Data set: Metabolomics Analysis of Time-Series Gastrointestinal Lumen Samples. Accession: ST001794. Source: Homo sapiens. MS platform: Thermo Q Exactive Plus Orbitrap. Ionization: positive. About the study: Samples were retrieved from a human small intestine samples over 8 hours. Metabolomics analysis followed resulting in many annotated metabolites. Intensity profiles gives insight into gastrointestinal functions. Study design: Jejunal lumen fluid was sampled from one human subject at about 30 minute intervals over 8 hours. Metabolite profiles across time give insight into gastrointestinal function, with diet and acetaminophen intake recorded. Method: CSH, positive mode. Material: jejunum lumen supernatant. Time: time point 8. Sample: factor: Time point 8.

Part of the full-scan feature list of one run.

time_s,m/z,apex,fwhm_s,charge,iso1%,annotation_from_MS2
360,704.622,2.8e6,2,1,38,
360,655.473,2.3e6,3,1,49,
362,1301.948,2.7e6,6,1,82,
362,685.438,7.6e6,8,1,44,
363,663.456,4.5e8,4,1,45,
363,750.561,2.0e8,4,1,52,
363,764.577,2.0e8,4,1,53,
363,680.483,1.9e8,4,1,48,
363,634.543,1.5e8,5,1,44,
363,708.514,1.0e8,6,1,50,
363,1342.932,3.2e7,4,1,95,
363,552.537,2.0e7,4,1,36,Cer 35:1;O2; C35H69NO3 [M+H]+
363,736.545,1.7e7,5,1,52,
363,778.593,1.2e7,4,1,57,
363,534.526,8.2e6,3,1,36,Cer 35:1;O2; C35H69NO3 [M+H-H2O]+
363,1370.964,7.1e6,4,1,93,
363,617.517,7.0e6,5,1,41,C39H69O5+
363,707.493,6.4e6,6,-,-,
363,165.861,4.7e6,4,-,-,
363,599.505,4.0e6,5,1,48,
363,327.079,3.7e6,4,1,19,
363,1347.886,3.7e6,4,1,100,
363,165.865,3.1e6,3,-,-,
363,694.498,2.8e6,6,1,51,
363,1325.905,2.3e6,4,1,105,
363,607.394,2.3e6,3,1,35,
363,1413.011,2.1e6,4,1,95,
363,187.637,2.1e6,4,-,-,
363,166.112,2.1e6,4,-,-,
363,191.141,2.1e6,4,-,-,
363,170.117,2.1e6,4,-,-,
363,721.510,2.0e6,6,-,-,
364,158.028,1.6e7,56,-,-,
364,722.533,2.1e6,6,-,-,
364,335.259,1.6e6,3,-,-,
365,141.001,5.7e6,36,-,-,
366,662.575,5.5e6,3,1,46,
368,655.473,1.8e6,4,1,47,
372,689.514,2.3e6,4,1,44,
372,149.024,1.5e6,8,-,-,C8H5O3+
